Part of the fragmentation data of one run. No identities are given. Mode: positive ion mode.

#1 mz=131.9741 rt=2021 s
strong (>30%): 90.9037 97.0099 121.9661 62.9298 86.0969
medium (5-30%): 126.9244 88.0047 98.0075 108.9138 89.0024 106.0150 115.9644 100.0246 131.9744 90.9481 117.9594
weak (<5%): 113.9638 107.0128

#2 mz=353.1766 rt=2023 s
strong (>30%): 335.1662 353.1765
medium (5-30%): 333.1499 331.1353 351.1609 255.0676
weak (<5%): 336.3285

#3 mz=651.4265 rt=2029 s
strong (>30%): 353.1765 335.1657
medium (5-30%): 333.1503
weak (<5%): 92.0128 331.1364 335.2062

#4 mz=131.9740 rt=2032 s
strong (>30%): 97.0098 90.9037 121.9661 62.9298 86.0969 98.0076 88.0048
medium (5-30%): 126.9241 106.0150 89.0024 108.9140 115.9642 107.0127 118.0351 90.9481 131.9742 92.0125 100.0245 117.9594 113.9636 122.0196
weak (<5%): 108.9586 116.9717

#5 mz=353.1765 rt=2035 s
strong (>30%): 335.1660 353.1767 233.0803
medium (5-30%): 333.1503 331.1343 351.1612
weak (<5%): 205.0861 283.1147 191.0344

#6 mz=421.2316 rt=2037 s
strong (>30%): 421.2309 321.1419 146.9815
medium (5-30%): 221.0551 339.2895 89.0606
weak (<5%): 203.0428 108.1027 76.9120

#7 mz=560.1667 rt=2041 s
strong (>30%): 560.1659
medium (5-30%): 207.0542 163.0276 538.1518 251.0810 233.0689 481.2624 89.0603 525.2832 353.4047 448.0892 220.8901 365.1473 525.6965 311.0782 212.2016 92.0139 133.0859 60.9130

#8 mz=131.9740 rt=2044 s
strong (>30%): 90.9037 97.0098 121.9661 62.9299 98.0076 88.0047 86.0969
medium (5-30%): 126.9241 108.9140 115.9640 106.0150 89.0026 107.0127 118.0349 100.0245 116.9719 117.9598 131.9742 92.0113 72.9378 78.9997
weak (<5%): 109.0192 90.9479

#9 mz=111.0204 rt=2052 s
strong (>30%): 97.0099 88.0047
medium (5-30%): 106.0151 87.0046 111.0206
weak (<5%): 69.0706

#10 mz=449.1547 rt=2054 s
strong (>30%): 426.1384 421.1317 444.1495 383.0977
medium (5-30%): 71.0862 85.1017 403.1230 57.0707 149.0234 150.0269 151.0279 408.1269 86.1050 413.8148 381.0816 278.3048 62.8843 386.9663 382.2655 72.0897 433.6767 385.1295 65.9868

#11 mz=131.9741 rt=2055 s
strong (>30%): 90.9037 97.0098 62.9299 121.9661 98.0076 88.0046
medium (5-30%): 86.0969 126.9242 106.0149 108.9140 107.0128 89.0024 100.0246 115.9642 118.0351 90.9481
weak (<5%): 117.9596

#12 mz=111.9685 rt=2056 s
strong (>30%): 98.0076 89.0024 88.9528
medium (5-30%): 70.9426 106.9633 107.0127 97.0098 79.9974
weak (<5%): 88.0049 111.9684

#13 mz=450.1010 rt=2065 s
strong (>30%): 450.1015
medium (5-30%): 427.1431 422.1364 445.1538 428.0876 233.0695 163.0274 161.0649 207.0535 251.0800 426.1408 196.0858 404.1262
weak (<5%): 50.0111 174.0733 380.1310 170.1858 91.0545 255.1776 57.0707

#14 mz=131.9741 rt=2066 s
strong (>30%): 97.0098 90.9037 62.9298 121.9662 88.0047 98.0076 86.0970
medium (5-30%): 89.0024 106.0153 126.9240 115.9641 108.9142 100.0246 107.0127 113.9639 117.9601 72.9376 131.9739 60.0453 116.9722
weak (<5%): 118.0352 122.0189 78.9995 100.0147 55.9352

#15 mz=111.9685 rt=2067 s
strong (>30%): 98.0076 89.0023 88.9529
medium (5-30%): 70.9425 106.9631 107.0127 97.0100
weak (<5%): 111.9684 88.0048

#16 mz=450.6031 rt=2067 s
strong (>30%): 427.1407 446.1482 207.0542 251.0798 445.1484 161.0646 163.0275 422.1332 233.0681 409.1300 116.9717 321.1216 139.0512
medium (5-30%): 398.2503 50.0111 50.9206

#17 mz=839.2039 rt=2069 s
strong (>30%): 839.2054
medium (5-30%): 681.0372 170.1863 680.9322 190.0261 606.2047 421.8868 97.0946 87.0503

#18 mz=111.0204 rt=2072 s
strong (>30%): 97.0099 88.0047
medium (5-30%): 106.0150 111.0207 87.0045 78.9949

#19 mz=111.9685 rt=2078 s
strong (>30%): 98.0076 89.0024
medium (5-30%): 88.9529 70.9425 107.0128 106.9632 97.0099
weak (<5%): 111.9687 88.0049

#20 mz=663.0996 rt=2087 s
strong (>30%): 663.0987
medium (5-30%): 92.0136 170.1894 640.1758 640.2812 369.6878 545.9973 509.8326
weak (<5%): 95.9668 91.9471

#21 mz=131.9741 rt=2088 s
strong (>30%): 97.0098 62.9298 121.9662 90.9037 86.0969 88.0047 98.0076
medium (5-30%): 89.0022 106.0151 118.0349 126.9247 100.0246 108.9141 115.9642 108.9583 90.9482 113.9637 72.9379 131.9741 103.9562 129.9869
weak (<5%): 53.0531 77.9423 78.8741

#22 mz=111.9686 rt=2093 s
strong (>30%): 98.0076 89.0024 88.9528
medium (5-30%): 70.9425 107.0128 106.9631 97.0099
weak (<5%): 88.0046

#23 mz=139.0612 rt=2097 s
strong (>30%): 116.9720 139.0613 69.0455
medium (5-30%): 115.9642 57.9357 111.0667
weak (<5%): 98.9617

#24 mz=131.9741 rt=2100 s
strong (>30%): 97.0099 121.9662 62.9299 90.9037 86.0971 88.0047 98.0076
medium (5-30%): 89.0024 106.0151 115.9642 126.9246 100.0247 108.9143 118.0351 107.0125 117.9600 113.9636
weak (<5%): 72.9377 118.9670

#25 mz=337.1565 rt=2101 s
strong (>30%): 291.1247 271.0982 314.1411 309.1359
medium (5-30%): 273.1149 269.0833 90.9480 205.0672 296.1296 287.9839 235.0639 116.9641
weak (<5%): 97.8872 316.3244 104.0723

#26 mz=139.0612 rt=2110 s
strong (>30%): 116.9719 139.0610 69.0454
medium (5-30%): 115.9642 57.9356 111.0666

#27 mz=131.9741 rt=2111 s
strong (>30%): 97.0099 90.9037 121.9660 98.0075 88.0048 62.9298 86.0970
medium (5-30%): 106.0149 89.0025 126.9242 100.0246 115.9641 108.9141 118.0351 107.0125
weak (<5%): 100.0145 116.9721 113.9644 90.9479

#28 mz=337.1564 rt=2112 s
strong (>30%): 291.1249 314.1399 309.1337 271.0982
medium (5-30%): 92.0115 273.1149 269.0835 90.9481 296.1318 148.9897

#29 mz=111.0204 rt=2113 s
strong (>30%): 97.0099 88.0047
medium (5-30%): 106.0151
weak (<5%): 87.0045 111.0207

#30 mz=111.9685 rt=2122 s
strong (>30%): 98.0075 89.0024
medium (5-30%): 88.9528 70.9424 107.0126 106.9632 97.0098 111.9683
weak (<5%): 88.0048

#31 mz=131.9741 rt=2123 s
strong (>30%): 97.0099 121.9663 62.9299 90.9037 88.0048 86.0970 98.0076
medium (5-30%): 106.0152 89.0023 126.9244 115.9641 118.0352 100.0246 108.9139 117.9590 113.9642 107.0127 116.9725 122.0190 90.9480 72.9379 81.9497
weak (<5%): 102.0297 92.0912 58.0783

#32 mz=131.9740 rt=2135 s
strong (>30%): 97.0098 121.9662 62.9299 86.0969 88.0046 98.0076 90.9036
medium (5-30%): 89.0023 106.0150 100.0248 115.9644 126.9243 117.9595 92.0119 108.9137 90.9483 107.0131 118.0347 100.0139 57.0709

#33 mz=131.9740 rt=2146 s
strong (>30%): 97.0098 121.9661 62.9299 86.0969 88.0046 98.0074 90.9038
medium (5-30%): 100.0247 89.0024 106.0150 118.0353 115.9643 107.0124 108.9142 117.9596 90.9482 111.0122 108.9744
weak (<5%): 63.8832 72.9377

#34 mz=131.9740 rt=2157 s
strong (>30%): 121.9661 97.0099 62.9298 86.0969 90.9037 98.0076 88.0048
medium (5-30%): 89.0024 100.0248 106.0150 115.9643 118.0351 126.9242 90.9479 108.9146 117.9595 107.0126 131.9746 85.0234 60.9181 51.0613

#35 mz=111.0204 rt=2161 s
strong (>30%): 97.0099 88.0047
medium (5-30%): 106.0150 111.0207 87.0045
weak (<5%): 78.9948

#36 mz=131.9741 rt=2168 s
strong (>30%): 97.0099 121.9661 90.9037 62.9298 86.0969 98.0076 88.0048
medium (5-30%): 89.0024 100.0246 126.9244 106.0151 117.9597 118.0352 108.9142 60.0452 115.9642 116.9717 107.0123

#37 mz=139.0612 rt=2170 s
strong (>30%): 116.9720 139.0611 69.0455
medium (5-30%): 57.9357 115.9642 111.0665
weak (<5%): 112.0507

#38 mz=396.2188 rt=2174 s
strong (>30%): 355.1922 337.1816 335.1663
medium (5-30%): 353.1770 333.1508 373.2012
weak (<5%): 355.1478

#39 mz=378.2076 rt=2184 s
strong (>30%): 355.1919 337.1819 335.1657
medium (5-30%): 353.1763 333.1505
weak (<5%): 271.0977 331.1367 92.0118 351.1562

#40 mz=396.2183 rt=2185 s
strong (>30%): 355.1921 337.1814 335.1658
medium (5-30%): 353.1770 373.2024 333.1505

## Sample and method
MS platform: Q Exactive
Run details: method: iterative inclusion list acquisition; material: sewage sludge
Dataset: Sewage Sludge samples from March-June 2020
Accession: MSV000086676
